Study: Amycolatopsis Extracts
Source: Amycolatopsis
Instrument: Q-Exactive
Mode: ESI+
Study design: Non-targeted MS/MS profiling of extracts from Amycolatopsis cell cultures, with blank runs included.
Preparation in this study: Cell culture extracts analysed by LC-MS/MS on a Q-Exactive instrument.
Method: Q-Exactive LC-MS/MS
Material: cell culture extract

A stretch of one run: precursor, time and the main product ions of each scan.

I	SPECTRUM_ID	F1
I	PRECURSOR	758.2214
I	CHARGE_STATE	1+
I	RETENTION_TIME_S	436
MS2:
299.0612	999
359.0289	398
167.0556	323
91.0574	321
239.0948	247
344.9772	162
225.0432	156
415.0371	150
355.0704	147
149.0449	143
429.0883	115
281.0502	108
503.1083	100
285.0090	82
221.0845	71
342.9979	36
447.3455	36
324.9868	33
283.0294	32
227.0217	31
341.0160	26
$$$$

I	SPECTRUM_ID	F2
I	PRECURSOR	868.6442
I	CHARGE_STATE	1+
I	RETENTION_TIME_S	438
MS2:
302.1511	999
204.1748	231
868.6440	187
222.1857	65
178.1594	31
$$$$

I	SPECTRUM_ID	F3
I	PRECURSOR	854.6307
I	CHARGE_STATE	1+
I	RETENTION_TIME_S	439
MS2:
302.1512	999
204.1749	274
854.6265	175
222.1857	47
81.0701	23
$$$$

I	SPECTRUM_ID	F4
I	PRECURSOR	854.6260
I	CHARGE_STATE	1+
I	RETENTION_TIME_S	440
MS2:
302.1511	999
204.1748	262
854.6277	168
222.1853	53
95.0854	24
81.0700	22
178.1593	20
$$$$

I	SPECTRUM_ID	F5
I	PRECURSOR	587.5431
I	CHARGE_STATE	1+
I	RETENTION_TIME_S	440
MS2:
587.5457	999
485.3606	514
165.0907	21
543.4652	21
485.2925	19
320.2913	12
$$$$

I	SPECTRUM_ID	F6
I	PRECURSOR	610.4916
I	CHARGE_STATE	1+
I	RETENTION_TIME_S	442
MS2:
283.2628	999
311.2938	160
310.3096	158
282.2785	157
255.2318	153
565.5667	94
165.0908	66
281.2953	58
121.1015	57
309.3257	48
327.3367	45
95.0855	30
299.3043	29
$$$$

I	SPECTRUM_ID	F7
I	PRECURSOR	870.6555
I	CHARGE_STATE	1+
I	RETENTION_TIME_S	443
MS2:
304.1667	999
206.1907	380
870.6544	192
302.1508	145
303.1540	98
163.1479	92
178.1592	57
204.1746	46
224.2004	38
107.0855	22
95.0854	22
81.0702	21
93.0702	21
$$$$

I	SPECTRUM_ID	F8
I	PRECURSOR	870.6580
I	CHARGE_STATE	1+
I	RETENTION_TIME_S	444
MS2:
304.1668	999
206.1907	339
870.6581	222
302.1511	120
303.1540	98
163.1480	81
204.1754	49
224.2004	46
81.0702	44
178.1590	43
95.0858	41
121.1013	21
$$$$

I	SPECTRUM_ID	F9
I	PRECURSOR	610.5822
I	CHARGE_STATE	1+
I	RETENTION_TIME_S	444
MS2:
283.2628	999
610.5764	312
255.2318	192
311.2936	174
282.2786	113
310.3109	71
565.5658	66
121.1013	63
355.0711	53
309.3268	43
237.1117	42
281.2950	40
177.0909	35
299.3052	33
$$$$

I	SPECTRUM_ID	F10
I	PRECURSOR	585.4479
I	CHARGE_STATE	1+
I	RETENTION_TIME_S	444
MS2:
511.3761	999
585.4443	696
567.4401	110
257.1513	100
541.4572	55
510.3638	44
512.3808	38
529.3828	37
473.3192	33
$$$$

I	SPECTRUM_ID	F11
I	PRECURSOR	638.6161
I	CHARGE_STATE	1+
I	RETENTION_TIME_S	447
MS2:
283.2628	999
311.2938	730
638.6096	350
95.0853	23
$$$$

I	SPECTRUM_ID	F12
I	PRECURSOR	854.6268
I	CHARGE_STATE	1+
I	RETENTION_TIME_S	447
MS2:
302.1512	999
204.1748	288
854.6259	169
222.1857	61
95.0856	24
$$$$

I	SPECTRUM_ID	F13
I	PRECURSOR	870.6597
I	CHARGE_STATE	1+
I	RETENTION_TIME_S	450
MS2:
304.1667	999
206.1906	331
870.6557	225
302.1496	134
303.1549	124
163.1482	57
95.0857	47
81.0702	31
178.1589	26
93.0699	23
$$$$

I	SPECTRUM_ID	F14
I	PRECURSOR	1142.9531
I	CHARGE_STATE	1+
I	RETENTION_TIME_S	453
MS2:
237.1122	999
209.1171	877
563.4672	312
293.1754	300
507.4033	107
181.0493	46
191.1062	32
153.0551	27
563.9458	26
501.3690	24
154.0283	24
623.1866	24
209.2179	23
162.0694	23
374.8167	21
121.1600	21
392.0525	21
$$$$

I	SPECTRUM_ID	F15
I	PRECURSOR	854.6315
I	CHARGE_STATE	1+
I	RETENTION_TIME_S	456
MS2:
302.1510	999
204.1748	275
854.6266	178
222.1855	49
81.0700	27
95.0857	26
$$$$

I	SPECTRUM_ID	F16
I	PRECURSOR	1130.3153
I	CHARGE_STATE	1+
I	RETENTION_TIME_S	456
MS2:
299.0612	999
91.0574	965
239.0950	875
355.0697	635
225.0432	576
167.0553	531
359.0293	531
429.0888	349
285.0099	347
149.0447	284
300.0623	282
356.0706	275
301.0571	241
361.0253	226
360.0291	226
221.0849	212
357.0682	174
240.0957	164
430.0908	156
281.0494	151
431.0870	140
226.0447	72
$$$$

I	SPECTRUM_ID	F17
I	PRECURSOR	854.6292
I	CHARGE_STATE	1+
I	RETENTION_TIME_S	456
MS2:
302.1510	999
204.1749	320
854.6261	171
222.1856	63
81.0701	22
$$$$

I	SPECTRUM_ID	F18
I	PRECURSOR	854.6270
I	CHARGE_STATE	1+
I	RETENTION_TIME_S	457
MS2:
302.1511	999
204.1747	321
854.6262	175
222.1857	59
95.0855	27
109.1011	22
$$$$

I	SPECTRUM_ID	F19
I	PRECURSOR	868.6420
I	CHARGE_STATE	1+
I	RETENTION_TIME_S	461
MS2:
302.1510	999
204.1747	300
868.6428	152
222.1854	57
178.1590	48
$$$$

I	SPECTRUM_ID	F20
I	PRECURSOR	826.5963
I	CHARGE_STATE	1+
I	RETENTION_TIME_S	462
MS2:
260.1044	999
162.1278	340
826.5961	126
180.1383	43
136.1121	37
$$$$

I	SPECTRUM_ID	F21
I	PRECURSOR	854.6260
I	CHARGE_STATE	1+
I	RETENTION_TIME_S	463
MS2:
302.1509	999
204.1747	295
854.6266	163
222.1853	58
$$$$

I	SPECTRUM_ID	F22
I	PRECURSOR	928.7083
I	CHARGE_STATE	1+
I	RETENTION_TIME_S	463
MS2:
304.1667	999
206.1905	344
870.6567	340
302.1507	120
303.1544	65
163.1465	55
163.1366	54
376.2257	48
260.1042	40
178.1591	38
224.2020	36
362.1382	33
334.1406	28
856.6357	27
184.0737	24
348.1581	24
$$$$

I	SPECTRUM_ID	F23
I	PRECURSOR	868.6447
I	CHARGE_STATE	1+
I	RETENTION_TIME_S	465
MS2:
302.1510	999
204.1749	256
868.6432	186
222.1862	46
178.1591	36
$$$$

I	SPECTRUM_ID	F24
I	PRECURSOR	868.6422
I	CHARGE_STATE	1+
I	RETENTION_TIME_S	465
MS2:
302.1509	999
204.1748	260
868.6444	207
222.1857	63
178.1588	40
$$$$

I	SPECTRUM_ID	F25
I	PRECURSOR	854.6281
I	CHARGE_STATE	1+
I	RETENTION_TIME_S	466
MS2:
302.1511	999
204.1749	299
854.6267	200
222.1850	52
$$$$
